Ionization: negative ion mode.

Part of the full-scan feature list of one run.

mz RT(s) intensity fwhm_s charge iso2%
136.897 1035 3.0e1 21 - -
1158.816 1035 2.8e1 4 - -
882.699 1035 2.4e1 8 - -
870.497 1035 2.0e1 6 - -
1012.816 1036 5.1e1 8 - -
1143.845 1036 4.4e1 5 - -
885.682 1036 3.2e1 6 - -
1206.820 1036 2.0e1 5 - -
1217.871 1036 1.6e1 4 - -
1033.772 1036 6.9e1 6 - -
199.853 1036 4.8e1 7 - -
144.924 1036 4.1e1 6 - -
1352.008 1036 3.5e1 6 - -
201.866 1036 1.6e1 7 - -
997.813 1037 6.3e1 10 - -
1131.869 1037 5.9e1 13 1 -
1090.843 1037 5.7e1 5 - -
1268.938 1037 3.7e1 7 - -
1297.922 1037 3.5e1 3 - -
713.513 1037 3.3e1 5 - -
1253.925 1037 3.3e1 9 - -
1036.758 1037 2.5e1 5 - -
981.798 1037 6.4e1 8 1 -
929.699 1037 5.4e1 7 - -
1145.865 1037 4.8e1 15 1 -
1063.802 1037 3.3e1 4 - -
1255.920 1037 3.2e1 11 - -
1177.872 1037 3.0e1 5 - -
964.789 1037 2.5e1 5 - -
985.800 1038 4.1e1 6 - -
703.481 1038 4.1e1 7 - -
1212.918 1038 3.6e1 3 - -
1224.912 1038 2.9e1 3 - -
1090.830 1039 4.9e1 3 - -
1211.900 1039 4.6e1 12 - -
916.676 1039 4.5e1 3 - -
571.392 1039 3.5e1 3 - -
1254.935 1039 3.1e1 5 - -
529.449 1039 3.0e1 4 - -
701.518 1039 2.9e1 5 - -
1190.880 1039 2.6e1 4 - -
918.702 1039 2.4e1 3 - -
1173.844 1039 2.4e1 6 - -
921.648 1039 1.6e1 6 - -
1044.807 1039 1.2e1 4 - -
1047.791 1039 4.3e1 16 - -
1240.895 1039 4.1e1 10 - -
1115.847 1039 3.7e1 5 - -
1138.852 1039 3.6e1 5 - -
1077.803 1039 3.4e1 3 - -
1338.999 1039 3.0e1 3 - -
1160.865 1039 2.7e1 5 - -
924.724 1039 2.5e1 3 - -
760.640 1039 2.1e1 5 - -
485.289 1040 5.2e1 9 1 -
775.592 1040 4.5e1 3 - -
199.856 1040 4.4e1 15 - -
1157.851 1040 3.4e1 3 - -
998.816 1040 4.2e1 3 - -
727.529 1040 3.8e1 5 - -
1298.946 1041 3.3e1 5 - -
764.596 1041 2.8e1 6 - -
1209.891 1041 4.0e1 11 - -
615.457 1041 2.4e1 3 - -
1034.774 1042 5.7e1 13 - -
817.560 1042 5.3e1 3 - -
1338.006 1042 3.8e1 4 - -
1075.809 1042 2.8e1 4 - -
791.531 1042 2.6e1 3 - -
1254.906 1042 3.3e1 8 - -
1155.830 1042 2.9e1 5 - -
981.588 1043 4.3e1 6 - -
1151.843 1043 4.2e1 6 - -
1165.840 1043 3.3e1 6 - -
1281.931 1043 3.0e1 6 - -
1160.828 1043 2.1e1 4 - -
1187.906 1043 1.8e1 4 - -
917.682 1043 5.8e1 4 1 -
1143.864 1043 5.4e1 5 1 82
1267.935 1043 4.5e1 8 - -
773.594 1043 4.3e1 5 - -
1049.799 1043 3.9e1 7 - -
1116.822 1043 2.4e1 6 - -
871.678 1043 2.4e1 8 - -
1092.866 1044 7.7e1 4 - -
1129.856 1044 7.6e1 4 - -
1033.780 1044 6.8e1 25 1 76
967.797 1044 5.3e1 9 - -
1162.886 1044 5.2e1 3 - -
1128.850 1044 4.4e1 4 - -
1163.871 1044 4.1e1 4 - -
953.805 1044 3.6e1 6 - -
832.624 1044 2.4e1 4 - -
182.994 1044 2.0e1 4 - -
200.862 1044 7.3e1 20 - -
1109.875 1044 7.2e1 6 - -
1196.881 1044 6.9e1 31 - -
1163.885 1044 6.5e1 12 - -
1296.940 1044 5.7e1 10 - -
923.716 1044 5.1e1 4 - -
903.680 1044 5.1e1 14 - -
1093.855 1044 4.5e1 4 - -
759.622 1044 4.4e1 3 - -
1001.825 1044 3.7e1 11 - -
1087.828 1044 3.7e1 5 - -
1253.890 1044 3.6e1 9 - -
1212.908 1044 3.5e1 6 - -
713.513 1044 3.3e1 6 - -
1159.864 1044 3.2e1 5 - -
996.802 1044 2.8e1 5 - -
169.883 1044 2.4e1 6 - -
118.933 1044 2.0e1 7 - -
981.786 1045 7.3e1 9 - -
1150.866 1045 5.3e1 11 - -
982.772 1045 4.2e1 7 - -
963.797 1045 3.9e1 4 1 -
910.736 1045 3.2e1 5 - -
986.805 1045 3.0e1 5 - -
577.461 1045 3.0e1 9 - -
818.549 1045 2.9e1 4 - -
881.719 1045 2.8e1 8 - -
1118.844 1045 4.6e1 6 - -
1352.984 1045 3.2e1 4 - -
1173.862 1045 3.0e1 5 - -
1110.821 1045 2.8e1 4 - -
1153.805 1045 1.8e1 4 - -
1161.899 1046 6.6e1 4 - -
829.633 1046 5.9e1 5 - -
1196.893 1046 5.7e1 5 - -
930.706 1046 3.9e1 4 - -
1180.858 1046 3.9e1 4 - -
1156.861 1046 3.4e1 3 - -
1266.915 1046 2.3e1 3 - -
806.627 1046 6.8e1 15 - -
1109.858 1046 6.5e1 7 - -
1296.945 1046 6.2e1 11 - -
1104.860 1046 5.7e1 10 - -
1143.837 1046 5.2e1 4 - -
967.811 1046 4.7e1 4 - -
1339.003 1046 3.7e1 7 - -
438.360 1046 2.5e1 4 - -
1113.837 1046 2.5e1 4 - -
1183.855 1046 2.3e1 6 - -
996.780 1046 1.9e1 5 - -
1089.846 1047 7.4e1 7 1 -
997.797 1047 6.0e1 16 - -
113.929 1047 5.6e1 48 - -
1151.872 1047 4.2e1 8 - -
719.488 1047 3.6e1 5 - -
1001.798 1047 3.4e1 7 - -
1218.877 1047 2.5e1 5 - -
1237.901 1047 2.4e1 4 - -
1092.854 1047 7.8e1 22 - -
641.483 1047 7.4e1 4 - -
1225.903 1047 5.8e1 16 - -
642.505 1047 3.9e1 3 - -
1352.005 1047 3.8e1 6 - -
1115.858 1047 3.8e1 6 - -
985.790 1047 3.8e1 3 - -
909.733 1047 3.6e1 9 - -
1009.760 1047 2.5e1 6 - -
134.898 1048 6.7e1 34 - -
467.345 1048 6.5e1 7 - -
846.621 1048 4.4e1 8 - -
1210.905 1048 4.2e1 5 - -
977.735 1048 3.4e1 8 - -
1165.849 1048 2.6e1 4 - -
954.792 1048 2.1e1 4 - -
1071.815 1048 1.8e1 6 - -
1058.821 1048 1.7e1 6 - -
1142.869 1048 3.9e1 3 - -
1078.793 1048 3.7e1 3 - -
1064.800 1048 3.5e1 9 - -
1008.776 1048 2.8e1 7 - -
891.698 1048 1.6e1 3 - -
1179.872 1049 6.9e1 9 - -
485.290 1049 6.9e1 20 - -
1131.867 1049 6.2e1 8 - -
1267.948 1049 4.7e1 7 - -
1338.027 1049 3.4e1 6 - -
1177.881 1049 2.7e1 6 - -
986.829 1049 2.6e1 5 - -
1224.917 1049 2.4e1 6 - -
1295.923 1049 5.2e1 9 - -
1240.897 1049 4.5e1 3 - -
1035.774 1049 4.1e1 11 - -
627.445 1049 3.1e1 8 - -
1170.867 1049 2.6e1 6 - -
1161.895 1050 7.4e1 4 - -
919.704 1050 4.9e1 7 - -
1211.917 1050 4.3e1 6 - -
931.676 1050 3.8e1 7 - -
1213.916 1050 2.7e1 4 - -
1226.908 1050 4.5e1 9 - -
1253.876 1050 3.5e1 3 - -
1153.840 1050 3.4e1 4 - -
985.809 1050 3.3e1 3 - -
1351.991 1050 3.2e1 8 - -
789.565 1050 3.0e1 3 - -
926.241 1050 1.9e1 2 - -
987.823 1050 1.8e1 3 - -
845.609 1051 7.6e1 5 1 -
1123.881 1051 6.1e1 10 - -
627.454 1051 4.8e1 4 - -
1297.945 1051 4.2e1 16 - -
1241.909 1051 3.6e1 6 - -
691.527 1051 3.1e1 6 - -
924.703 1051 2.9e1 6 - -
1061.780 1051 2.1e1 4 - -
1047.794 1051 3.7e1 8 - -
655.506 1051 3.4e1 8 - -
1366.015 1051 2.2e1 5 - -
1014.819 1051 2.2e1 5 - -
529.433 1051 2.1e1 3 - -
1051.784 1051 2.0e1 5 - -
932.688 1051 1.9e1 5 - -
1062.797 1051 1.9e1 5 - -
201.862 1051 1.7e1 3 - -
919.690 1052 4.5e1 13 - -
480.332 1052 3.3e1 4 - -
114.938 1052 2.6e1 33 - -
1020.780 1052 2.4e1 4 - -
1152.864 1052 2.3e1 3 - -
1114.858 1052 1.8e1 7 - -
711.526 1052 5.6e1 8 - -
1283.935 1052 3.9e1 4 - -
1138.870 1052 3.5e1 6 - -
925.245 1052 3.4e1 7 - -
977.770 1052 3.3e1 6 - -
930.681 1052 3.2e1 4 - -
806.634 1053 6.3e1 6 - -
1136.860 1053 6.1e1 6 - -
711.513 1053 5.2e1 5 - -
1295.941 1053 5.1e1 7 - -
1143.853 1053 5.0e1 4 - -
909.729 1053 4.0e1 6 - -
953.786 1053 3.4e1 5 - -
643.448 1053 3.0e1 9 - -
1206.839 1053 2.1e1 3 - -
1254.912 1053 2.6e1 6 - -
1140.830 1053 1.7e1 8 - -
1090.857 1054 6.0e1 6 - -
903.693 1054 4.5e1 12 - -
817.596 1054 3.0e1 5 - -
995.818 1054 2.6e1 3 - -
1085.818 1054 2.2e1 10 - -
730.555 1054 5.3e1 7 - -
1115.872 1054 2.9e1 4 - -
1057.783 1054 2.4e1 3 - -
1088.828 1054 1.4e1 3 - -
1117.852 1055 5.8e1 3 - -
1034.778 1055 4.9e1 6 - -
113.927 1055 4.5e1 4 - -
1239.906 1055 3.7e1 6 - -
223.806 1055 2.6e1 3 - -
1097.754 1055 1.3e1 4 - -
1161.895 1055 6.9e1 3 - -
125.903 1055 3.6e1 4 - -
929.682 1056 4.1e1 5 - -
730.542 1056 4.7e1 6 - -
207.873 1056 4.2e1 4 - -
219.872 1056 4.0e1 3 - -
909.745 1056 3.8e1 5 1 -
1094.849 1056 3.2e1 6 - -
925.739 1056 3.0e1 6 - -
214.838 1057 6.7e1 6 - -
123.906 1057 6.0e1 6 - -
693.519 1057 3.1e1 6 - -
1282.958 1057 2.7e1 5 - -
983.789 1057 5.1e1 8 - -
1013.819 1057 4.2e1 17 - -
1157.867 1057 3.3e1 4 - -
1170.838 1057 3.1e1 6 - -
216.834 1057 2.5e1 4 - -
486.298 1057 1.7e1 6 - -
691.478 1058 7.8e1 4 - -
952.790 1058 6.9e1 22 - -
1011.811 1058 6.8e1 9 - -
1144.842 1058 4.4e1 8 - -
1209.904 1058 4.3e1 4 - -
1115.826 1058 4.0e1 4 - -
1146.863 1058 3.9e1 7 - -
395.270 1058 3.4e1 3 - -
1099.850 1058 3.4e1 6 - -
325.194 1058 2.5e1 4 - -
1168.875 1058 2.0e1 6 - -
221.865 1058 1.9e1 3 - -
1130.868 1059 6.9e1 20 1 -
985.789 1059 5.1e1 9 - -
1099.825 1059 3.8e1 8 - -
125.905 1059 3.8e1 5 - -
667.534 1059 2.7e1 5 - -
984.798 1059 2.5e1 9 - -
913.720 1059 1.9e1 4 - -
997.800 1059 8.1e1 12 1 -
713.522 1059 6.5e1 6 - -
1011.830 1059 6.2e1 4 - -
769.426 1059 6.1e1 7 - -
1063.787 1059 5.3e1 7 - -
953.788 1059 4.9e1 4 - -
585.418 1059 4.8e1 4 - -
1198.933 1059 4.7e1 6 - -
480.328 1059 2.7e1 5 - -
904.673 1059 2.3e1 5 - -
1104.858 1060 7.5e1 6 - -
1128.831 1060 5.9e1 5 - -
1127.849 1060 5.9e1 12 - -
918.690 1060 5.8e1 7 - -
763.591 1060 5.5e1 4 - -
672.519 1060 5.3e1 4 - -
1239.898 1060 4.9e1 4 - -
731.543 1060 4.6e1 7 - -
1233.838 1060 3.6e1 6 - -
964.779 1060 3.4e1 8 - -
1176.880 1060 3.3e1 14 - -
920.699 1060 2.9e1 4 - -
987.787 1060 2.6e1 9 - -
786.436 1060 2.4e1 3 - -
1041.782 1060 2.2e1 4 - -
1102.830 1060 8.1e1 4 - -
437.347 1060 7.1e1 10 - -
687.515 1060 5.7e1 5 - -
806.626 1060 5.3e1 8 - -
1210.878 1060 4.5e1 6 - -
627.454 1060 4.5e1 9 - -
1142.846 1060 4.1e1 4 - -
1297.962 1060 2.8e1 6 - -
1339.996 1060 2.7e1 6 - -
1019.786 1060 2.3e1 3 - -
715.514 1060 1.9e1 5 - -
985.804 1061 5.6e1 8 - -
1001.826 1061 4.5e1 6 - -
900.666 1061 3.0e1 7 - -
1139.846 1061 2.9e1 4 - -
1235.843 1061 2.9e1 8 - -
1008.801 1061 2.9e1 4 - -
1152.857 1061 2.6e1 5 - -
1116.830 1061 2.6e1 8 - -
845.627 1061 4.9e1 5 - -
1077.803 1061 4.6e1 12 1 -
712.521 1061 3.7e1 9 - -
655.508 1061 3.3e1 2 - -
1109.862 1062 6.3e1 4 - -
787.580 1062 5.1e1 5 - -
993.784 1062 3.8e1 5 - -
199.854 1062 3.7e1 4 - -
1268.906 1062 3.4e1 12 - -
1218.853 1062 3.0e1 5 - -
1191.849 1062 2.3e1 4 - -
1114.849 1062 1.8e1 4 - -
1136.870 1062 8.1e1 8 - -
437.343 1062 6.2e1 4 - -
730.558 1062 5.0e1 6 - -
1034.785 1062 4.7e1 11 - -
1065.769 1062 4.1e1 7 - -
982.808 1062 3.4e1 5 - -
760.609 1062 3.1e1 5 - -
395.260 1062 3.0e1 6 - -
1159.859 1062 3.0e1 6 - -
1102.843 1063 8.3e1 7 - -
952.777 1063 6.5e1 3 - -
1013.798 1063 5.3e1 12 - -
1253.901 1063 3.7e1 15 - -
1021.774 1063 2.9e1 6 - -
1103.861 1063 7.5e1 5 - -
1157.837 1063 4.7e1 5 - -
1210.893 1063 4.5e1 5 - -
1049.805 1063 4.4e1 7 - -
846.635 1063 3.0e1 6 - -
1089.827 1064 7.7e1 5 1 -
629.463 1064 6.5e1 4 - -
1196.890 1064 6.1e1 6 - -
1141.859 1064 5.4e1 9 - -
889.667 1064 5.4e1 4 - -
1047.783 1064 5.0e1 6 - -
1132.854 1064 5.0e1 8 - -
1212.937 1064 3.5e1 4 - -
799.591 1064 2.8e1 5 - -
913.695 1064 2.1e1 3 - -
1161.888 1064 7.3e1 4 - -
1000.829 1064 7.0e1 4 - -
144.927 1064 5.0e1 25 - -
1225.891 1064 4.5e1 7 - -
1295.949 1064 4.3e1 8 - -
964.790 1064 4.0e1 5 - -
1011.818 1065 5.3e1 5 - -
1064.799 1065 5.1e1 6 - -
467.340 1065 5.0e1 3 - -
873.665 1065 4.8e1 5 - -
860.612 1065 4.7e1 7 - -
780.421 1065 2.8e1 4 - -
1115.849 1066 4.5e1 6 - -
1226.915 1066 4.2e1 7 - -
1267.930 1066 3.9e1 9 - -
1205.799 1066 3.3e1 4 - -
764.583 1066 3.2e1 4 - -
1157.867 1066 2.4e1 2 - -
1066.747 1066 2.3e1 4 - -
881.711 1066 2.3e1 3 - -
1063.777 1066 6.0e1 4 - -
